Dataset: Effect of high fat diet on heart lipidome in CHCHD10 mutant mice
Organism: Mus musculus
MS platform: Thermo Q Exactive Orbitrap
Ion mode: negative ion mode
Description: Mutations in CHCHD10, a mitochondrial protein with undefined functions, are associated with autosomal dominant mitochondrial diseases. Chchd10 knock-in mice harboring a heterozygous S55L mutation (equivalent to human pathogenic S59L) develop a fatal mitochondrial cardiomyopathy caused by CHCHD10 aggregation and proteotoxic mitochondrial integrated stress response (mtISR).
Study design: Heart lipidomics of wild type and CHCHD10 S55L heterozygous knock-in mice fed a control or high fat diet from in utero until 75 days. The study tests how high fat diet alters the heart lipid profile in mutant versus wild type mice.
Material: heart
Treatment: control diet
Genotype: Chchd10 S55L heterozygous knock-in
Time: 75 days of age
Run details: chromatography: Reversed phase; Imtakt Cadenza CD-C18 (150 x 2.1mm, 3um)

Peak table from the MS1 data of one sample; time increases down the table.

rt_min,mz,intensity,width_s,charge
21.25,901.664,1.7e5,9,1
21.25,719.566,7.9e4,12,1
21.25,1082.753,6.0e4,14,1
21.27,818.630,5.7e5,12,1
21.27,896.644,3.2e5,9,1
21.27,858.625,2.5e5,17,1
21.27,856.623,1.9e5,9,1
21.29,998.642,2.5e5,11,1
21.29,782.652,7.2e4,7,-
21.29,988.613,6.9e4,12,-
21.29,1032.618,5.4e4,9,-
21.29,906.638,5.3e4,11,-
21.31,981.652,5.7e5,11,1
21.31,930.654,5.4e5,11,1
21.31,785.650,3.7e5,11,1
21.31,947.645,1.7e5,9,1
21.31,920.627,1.3e5,11,1
21.31,1066.628,1.0e5,11,1
21.31,990.603,8.0e4,9,1
21.31,1015.630,6.9e4,9,1
21.31,211.422,6.1e4,9,-
21.31,1043.624,5.9e4,11,1
21.31,959.657,5.3e4,8,1
21.33,903.636,2.8e5,11,1
21.33,929.638,1.6e5,11,-
21.33,971.623,1.2e5,12,1
21.33,975.635,1.2e5,12,1
21.33,986.757,9.4e4,11,1
21.33,610.542,8.9e4,15,1
21.33,1055.735,5.8e4,13,1
21.33,1117.629,5.1e4,13,1
21.35,782.608,2.8e5,11,1
21.35,1049.640,1.7e5,12,1
21.35,717.601,1.1e5,8,1
21.35,997.628,8.7e4,11,-
21.35,922.697,8.0e4,9,1
21.35,726.628,7.9e4,13,1
21.35,226.996,5.2e4,14,-
21.37,893.668,1.9e5,8,1
21.37,602.892,1.7e5,21,-
21.37,601.897,7.1e4,15,-
21.37,771.398,5.5e4,7,-
21.37,716.597,5.4e4,11,-
21.39,633.886,1.6e5,21,-
21.39,874.597,1.6e5,10,1
21.39,632.887,1.4e5,17,-
21.39,769.353,1.3e5,7,1
21.39,627.533,1.2e5,10,-
21.39,891.587,7.5e4,12,1
21.39,888.633,5.8e4,10,-
21.41,820.647,6.3e5,11,1
21.41,634.882,3.0e5,20,1
21.41,249.978,1.2e5,162,-
21.41,962.689,9.3e4,12,1
21.41,600.897,7.3e4,22,-
21.41,271.055,7.2e4,27,-
21.41,570.902,6.1e4,15,-
21.43,900.675,1.2e5,10,-
21.43,855.596,1.1e5,9,-
21.43,878.594,9.4e4,7,1
21.43,746.517,7.9e4,6,-
21.43,828.578,6.1e4,5,-
21.43,747.520,6.1e4,9,-
21.43,748.528,6.0e4,6,-
21.43,896.681,6.0e4,9,-
21.43,886.557,5.7e4,4,1
21.43,604.891,5.5e4,19,-
21.45,603.893,6.8e4,20,-
21.45,780.374,6.4e4,11,1
21.45,687.588,5.0e4,29,1
21.45,756.356,4.9e4,6,-
21.46,1140.756,9.6e4,13,1
21.50,876.613,9.0e4,8,1
21.50,893.604,6.3e4,11,-
21.52,808.624,6.2e5,11,1
21.52,1217.799,2.2e5,21,1
21.52,717.432,1.9e5,8,1
21.52,1139.753,1.5e5,12,-
21.52,760.589,1.3e5,7,1
21.52,1036.736,7.3e4,6,-
21.52,956.776,5.8e4,9,-
21.54,1213.765,2.9e5,19,1
21.54,779.652,1.7e5,8,1
21.54,737.491,1.6e5,8,1
21.54,786.603,1.4e5,11,1
21.54,1086.730,1.2e5,8,1
21.54,918.760,1.1e5,7,1
21.54,755.407,1.1e5,9,1
21.54,670.600,6.2e4,14,1
21.54,886.752,6.2e4,6,1
21.54,932.775,6.0e4,7,1
21.54,1298.741,5.9e4,12,-
21.54,734.631,5.3e4,7,-
21.54,1223.122,5.3e4,5,-
21.54,424.178,4.9e4,16,-
21.56,644.597,3.2e5,7,1
21.56,752.551,2.7e5,9,1
21.56,804.583,1.9e5,11,1
21.56,836.617,1.9e5,7,1
21.56,753.409,1.5e5,7,-
21.56,769.464,1.1e5,8,-
21.56,904.745,1.0e5,8,1
21.56,771.461,9.5e4,8,1
21.56,1467.979,8.0e4,20,-
21.56,789.522,7.8e4,9,-
21.56,393.172,7.8e4,21,-
21.56,727.462,7.5e4,8,-
21.56,757.625,7.4e4,9,1
21.56,805.441,7.0e4,9,-
21.56,768.450,7.0e4,7,-
21.56,807.439,6.9e4,7,-
21.56,822.478,6.6e4,6,-
21.56,1274.151,6.5e4,6,1
21.56,972.737,6.4e4,8,-
21.56,739.573,5.7e4,6,-
21.56,638.997,5.6e4,5,-
21.56,764.450,5.5e4,7,-
21.56,805.478,5.4e4,9,-
21.56,733.497,5.4e4,7,-
21.56,1281.752,5.1e4,19,-
21.58,1033.748,5.7e5,9,1
21.58,889.674,3.1e5,13,1
21.58,824.581,1.7e5,10,1
21.58,655.518,9.9e4,8,-
21.58,830.675,7.0e4,8,-
21.58,1101.735,7.0e4,5,1
21.58,696.992,6.1e4,13,-
21.58,1026.753,5.3e4,7,-
21.60,622.579,1.1e5,11,-
21.60,841.570,1.1e5,10,1
21.60,781.423,6.4e4,8,-
21.60,892.568,5.6e4,7,-
21.62,885.708,2.4e5,11,1
21.62,743.447,9.8e4,9,1
21.62,798.564,9.7e4,10,1
21.62,905.660,8.5e4,7,1
21.62,815.554,7.5e4,8,-
21.62,779.424,5.2e4,7,-
21.64,888.671,5.2e5,13,-
21.64,938.686,2.2e5,9,1
21.64,623.577,9.9e4,8,1
21.64,956.661,5.3e4,14,1
21.64,879.647,5.1e4,8,-
21.66,872.640,4.7e5,13,1
21.66,618.580,4.5e5,11,1
21.66,848.695,2.2e5,9,-
21.66,874.701,1.9e5,9,1
21.66,763.507,1.2e5,11,1
21.66,720.371,7.9e4,7,1
21.66,930.761,6.6e4,9,1
21.66,759.513,5.9e4,7,-
21.66,865.678,5.6e4,5,-
21.68,1007.733,2.4e5,15,1
21.68,910.662,1.3e5,9,-
21.68,805.670,1.3e5,9,1
21.68,812.618,8.4e4,7,-
21.68,784.622,7.8e4,25,-
21.68,986.644,6.9e4,11,-
21.68,1081.649,5.7e4,11,-
21.68,1480.286,4.9e4,6,-
21.70,749.589,2.5e5,9,1
21.70,943.653,1.5e5,11,-
21.70,832.646,1.5e5,6,1
21.70,911.662,1.5e5,11,1
21.70,1000.771,1.4e5,11,1
21.70,1063.656,1.2e5,13,1
21.70,686.578,9.5e4,11,-
21.70,860.782,8.1e4,11,-
21.70,1147.780,7.8e4,9,1
21.70,1005.621,6.8e4,9,-
21.70,1007.624,5.5e4,9,1
21.72,995.667,4.8e5,12,1
21.72,799.665,4.6e5,9,1
21.72,214.926,6.7e4,9,-
21.72,973.673,6.5e4,9,1
21.72,1057.638,5.6e4,9,1
21.74,758.609,4.9e5,8,1
21.74,917.651,3.9e5,11,1
21.74,945.674,3.9e5,11,1
21.74,934.641,1.9e5,12,1
21.74,989.651,1.0e5,11,1
21.74,1029.647,8.8e4,12,1
21.74,1011.640,7.6e4,11,-
21.74,1083.765,6.8e4,20,1
21.76,961.660,2.8e5,13,1
21.76,1012.657,2.6e5,13,1
21.76,985.638,1.2e5,12,-
21.76,1080.643,1.1e5,13,-
21.76,1004.620,1.0e5,12,-
21.76,1046.633,1.0e5,13,1
21.76,1002.628,8.3e4,12,-
21.76,987.637,6.5e4,9,-
21.76,1019.618,6.0e4,8,-
21.76,1097.632,5.5e4,11,-
21.76,826.596,5.2e4,9,1
21.76,1053.627,5.0e4,11,-
21.78,914.688,5.0e5,8,1
21.78,1052.771,1.1e5,10,1
21.78,832.667,1.0e5,23,-
21.78,807.426,6.0e4,6,1
